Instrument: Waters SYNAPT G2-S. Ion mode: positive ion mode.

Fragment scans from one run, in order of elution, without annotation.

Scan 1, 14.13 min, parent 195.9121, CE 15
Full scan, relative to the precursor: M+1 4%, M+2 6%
mz = { 108.050,109.928,111.963,113.968,115.940,124.110,138.966,142.982,152.868,159.094,193.872 };
int = { 0.32,0.45,1.00,0.55,0.34,0.38,0.53,0.68,0.49,0.51,0.38 };

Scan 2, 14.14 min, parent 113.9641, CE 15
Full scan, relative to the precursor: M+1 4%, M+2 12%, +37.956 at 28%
mz = { 106.619 };
int = { 1.00 };

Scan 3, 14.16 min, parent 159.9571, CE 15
mz = { 103.010,133.028 };
int = { 0.94,1.00 };

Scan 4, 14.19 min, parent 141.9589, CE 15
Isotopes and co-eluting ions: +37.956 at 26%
mz = { 105.593 };
int = { 1.00 };

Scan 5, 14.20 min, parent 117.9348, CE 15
mz = { 105.340 };
int = { 1.00 };

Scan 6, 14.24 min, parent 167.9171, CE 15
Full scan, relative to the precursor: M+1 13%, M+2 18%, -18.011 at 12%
mz = { 112.960,121.947,125.969,136.530 };
int = { 0.74,0.65,0.83,1.00 };

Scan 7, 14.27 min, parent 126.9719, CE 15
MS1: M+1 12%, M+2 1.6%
mz = { 102.097,120.983 };
int = { 1.00,0.92 };

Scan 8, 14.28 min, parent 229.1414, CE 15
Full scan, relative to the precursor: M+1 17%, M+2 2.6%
mz = { 130.900,130.909,131.085,131.900,132.903,133.152,134.899,142.933,144.866,148.910,150.912,152.154,153.044,154.088,159.957,167.916,169.076,172.857,192.927,204.071 };
int = { 0.60,0.76,0.44,0.33,0.96,0.51,0.36,0.42,0.51,0.44,0.36,0.38,0.42,0.36,0.51,0.56,0.42,1.00,0.33,0.96 };

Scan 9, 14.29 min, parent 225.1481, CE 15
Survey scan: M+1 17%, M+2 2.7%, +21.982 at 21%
mz = { 114.948,116.940,132.905,133.147,134.095,142.089,145.931,149.098,149.908,150.060,151.925,165.126,165.926,166.934,166.960,167.916,168.077,168.923,177.091,178.093,191.931,204.835,210.123,210.129,225.149 };
int = { 0.63,0.15,0.97,0.21,0.15,0.44,0.33,0.43,0.62,0.14,0.21,0.24,0.23,0.15,0.21,0.16,0.18,0.18,0.18,0.32,0.15,0.19,0.28,0.11,1.00 };

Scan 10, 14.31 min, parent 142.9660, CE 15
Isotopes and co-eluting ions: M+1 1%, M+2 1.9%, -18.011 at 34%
mz = { 102.012,128.071,130.995,136.959 };
int = { 1.00,0.82,0.75,0.89 };

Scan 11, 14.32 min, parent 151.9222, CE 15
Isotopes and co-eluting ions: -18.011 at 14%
mz = { 110.061,113.959,122.024 };
int = { 0.63,0.60,1.00 };

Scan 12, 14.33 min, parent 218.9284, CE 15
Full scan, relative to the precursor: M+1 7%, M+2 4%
mz = { 106.071,117.935,133.912,142.079,143.933,150.038,151.913,151.921,204.079,209.873 };
int = { 0.72,0.51,0.59,0.44,0.87,0.74,0.54,1.00,0.44,0.54 };

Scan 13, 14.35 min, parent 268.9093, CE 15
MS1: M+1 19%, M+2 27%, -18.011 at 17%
mz = { 130.048,130.915,132.903,143.086,147.911,149.905,164.988,166.933,167.206,167.916,172.865,184.944,185.037,190.952,191.928,192.846,192.868,196.917,210.929,214.958,224.120,230.878,232.868,250.819 };
int = { 0.50,0.29,1.00,0.38,0.30,0.30,0.34,0.75,0.29,0.41,0.32,0.34,0.39,0.29,0.27,0.25,0.55,0.50,0.27,0.25,0.34,0.27,0.41,0.36 };

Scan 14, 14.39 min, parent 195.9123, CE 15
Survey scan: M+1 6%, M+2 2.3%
mz = { 112.923,114.979,119.936,138.125,139.893,158.159,166.181,166.958,172.906,176.900,187.085 };
int = { 0.49,0.78,0.35,0.19,0.17,0.20,1.00,0.19,0.21,0.21,0.25 };

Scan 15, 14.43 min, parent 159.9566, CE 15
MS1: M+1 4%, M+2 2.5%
mz = { 121.019,133.068,146.071 };
int = { 1.00,0.57,0.68 };

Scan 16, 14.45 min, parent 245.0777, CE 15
mz = { 118.932,136.847,141.920,142.929,144.993,147.913,159.064,166.934,167.893,171.986,180.919,185.834,186.995,190.075,197.117,198.015,206.164,220.990,222.924,231.098,232.821 };
int = { 0.38,0.33,0.36,0.33,0.50,0.52,0.30,0.84,0.54,0.28,0.64,0.32,0.46,1.00,0.92,0.30,0.32,0.52,0.36,0.30,0.40 };

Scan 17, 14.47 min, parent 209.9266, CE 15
mz = { 106.956,121.957,122.950,125.959,134.893,140.898,150.915,151.907,153.092,167.918,168.991,178.102,189.024 };
int = { 0.28,0.25,0.97,0.22,0.33,0.81,0.33,0.23,0.30,1.00,0.45,0.47,0.27 };

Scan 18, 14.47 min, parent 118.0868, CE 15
mz = { 118.085,118.089 };
int = { 1.00,0.95 };

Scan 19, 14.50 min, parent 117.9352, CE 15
mz = { 102.735,107.814,114.133,115.909 };
int = { 0.45,0.89,1.00,0.59 };

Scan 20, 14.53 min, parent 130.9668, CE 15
mz = { 127.920 };
int = { 1.00 };

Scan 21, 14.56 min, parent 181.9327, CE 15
mz = { 109.100,113.069,124.046,124.050,138.964 };
int = { 0.48,1.00,0.77,0.87,0.96 };

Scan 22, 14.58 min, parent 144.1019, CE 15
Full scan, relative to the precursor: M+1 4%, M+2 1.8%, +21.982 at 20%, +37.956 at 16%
mz = { 104.095,105.981,126.029,127.101,127.867,144.099 };
int = { 0.19,0.30,0.27,0.19,0.54,1.00 };

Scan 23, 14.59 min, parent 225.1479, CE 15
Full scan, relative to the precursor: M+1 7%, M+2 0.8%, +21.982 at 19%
mz = { 122.073,122.971,123.043,132.906,133.904,139.979,147.911,149.094,149.906,150.915,165.883,165.922,165.974,167.913,167.919,168.919,175.907,178.913,179.073,186.969,187.036,191.944,195.101,197.808,207.225,225.151 };
int = { 0.12,0.32,0.18,0.92,0.11,0.18,0.26,0.44,0.98,0.14,0.16,0.27,0.12,0.07,0.49,0.14,0.22,0.12,0.12,0.14,0.32,0.23,0.12,0.13,0.19,1.00 };

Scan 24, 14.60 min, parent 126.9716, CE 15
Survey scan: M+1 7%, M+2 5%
mz = { 117.167,118.296 };
int = { 1.00,0.80 };

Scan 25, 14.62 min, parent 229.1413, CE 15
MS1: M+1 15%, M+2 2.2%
mz = { 100.022,107.050,115.966,118.921,128.896,129.894,131.074,132.904,150.915,151.009,151.903,151.915,157.938,170.919,184.083,190.068,229.144 };
int = { 0.30,0.23,0.25,0.27,0.22,0.28,0.48,1.00,0.36,0.53,0.30,0.23,0.36,0.25,0.28,0.25,0.25 };

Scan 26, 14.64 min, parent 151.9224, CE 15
mz = { 101.094,114.151,117.854,141.095 };
int = { 1.00,0.50,0.61,0.59 };

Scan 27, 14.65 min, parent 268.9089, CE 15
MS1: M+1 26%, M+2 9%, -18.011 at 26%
mz = { 107.047,108.847,132.906,133.153,133.915,150.912,152.062,166.936,186.890,190.029,191.941,192.868,192.909,192.914,193.930,204.974,211.063,212.866,229.188,264.893 };
int = { 0.38,0.33,0.33,0.42,0.71,0.51,0.31,0.44,0.56,0.56,0.33,0.33,0.85,0.18,0.82,0.38,0.31,0.33,0.42,1.00 };

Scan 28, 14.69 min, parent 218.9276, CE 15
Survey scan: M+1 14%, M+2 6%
mz = { 113.974,130.979,131.918,133.913,138.937,151.924,157.898,161.096,165.053,167.146,179.105 };
int = { 0.62,0.62,0.94,0.78,0.49,0.68,0.87,1.00,0.58,0.97,0.49 };

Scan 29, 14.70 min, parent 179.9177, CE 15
mz = { 141.959,163.066 };
int = { 0.82,1.00 };

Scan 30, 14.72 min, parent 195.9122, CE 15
mz = { 114.973,128.061,131.894,132.906,136.053,154.035,165.118,166.926 };
int = { 0.27,0.29,0.67,0.27,0.27,0.91,0.30,1.00 };

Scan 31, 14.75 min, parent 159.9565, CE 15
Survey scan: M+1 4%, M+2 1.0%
mz = { 103.009,105.037,121.957 };
int = { 1.00,1.00,1.00 };

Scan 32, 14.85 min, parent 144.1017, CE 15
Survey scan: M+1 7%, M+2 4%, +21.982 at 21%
mz = { 100.258,101.138,103.285,107.085,109.459,113.692,117.826,126.202,142.450,144.104 };
int = { 0.14,0.09,0.18,0.23,0.08,0.11,0.13,0.17,0.09,1.00 };

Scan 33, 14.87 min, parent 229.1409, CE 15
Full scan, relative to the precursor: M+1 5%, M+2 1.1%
mz = { 116.976,118.920,124.902,129.069,132.903,134.904,137.959,142.080,142.088,150.916,151.041,151.924,168.923,180.926,190.937,194.904,195.895,202.906,212.256 };
int = { 0.36,0.39,0.29,0.29,0.38,0.51,0.44,0.41,0.56,0.37,0.25,0.25,0.42,0.37,0.31,0.25,0.47,0.98,1.00 };

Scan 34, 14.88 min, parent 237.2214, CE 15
mz = { 132.904,133.911,134.911,135.065,144.021,144.865,149.034,149.906,150.031,150.915,151.913,151.924,152.076,153.916,156.075,167.921,168.925,170.048,177.898,195.912,207.871,218.866,231.884 };
int = { 1.00,0.49,0.27,0.19,0.22,0.14,0.11,0.68,0.22,0.26,0.17,0.15,0.11,0.13,0.11,0.15,0.14,0.12,0.11,0.12,0.16,0.13,0.19 };

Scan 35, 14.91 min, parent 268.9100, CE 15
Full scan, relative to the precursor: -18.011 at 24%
mz = { 110.966,120.947,124.883,126.863,132.904,133.910,148.921,149.909,150.908,150.915,151.908,151.921,153.902,156.800,167.915,174.900,176.875,180.150,185.993,187.006,192.857,208.830,209.943,210.881,211.936,212.866,216.084,223.793,228.892,234.978,241.073,261.164 };
int = { 0.47,0.39,0.36,0.48,1.00,0.26,0.48,0.22,0.23,0.36,0.53,0.41,0.23,0.37,0.23,0.27,0.70,0.75,0.30,0.41,0.28,0.27,0.34,0.53,0.44,0.23,0.23,0.36,0.50,0.30,0.31,0.34 };

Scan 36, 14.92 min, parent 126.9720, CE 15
mz = { 106.912 };
int = { 1.00 };

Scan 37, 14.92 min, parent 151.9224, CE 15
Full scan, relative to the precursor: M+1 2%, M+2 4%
mz = { 110.061 };
int = { 1.00 };

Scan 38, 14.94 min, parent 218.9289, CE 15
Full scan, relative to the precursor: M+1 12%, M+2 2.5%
mz = { 117.070,118.922,131.040,136.933,150.913,150.961,158.920,205.122 };
int = { 0.25,0.68,1.00,0.21,0.29,0.23,0.27,0.23 };

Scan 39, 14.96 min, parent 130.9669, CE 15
mz = { 107.064,107.985,108.125,122.873,124.073,124.137 };
int = { 0.92,0.64,0.81,0.56,0.42,1.00 };

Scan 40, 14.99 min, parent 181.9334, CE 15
mz = { 100.934,109.077,121.078,123.904,171.077 };
int = { 0.40,0.24,1.00,0.26,0.18 };
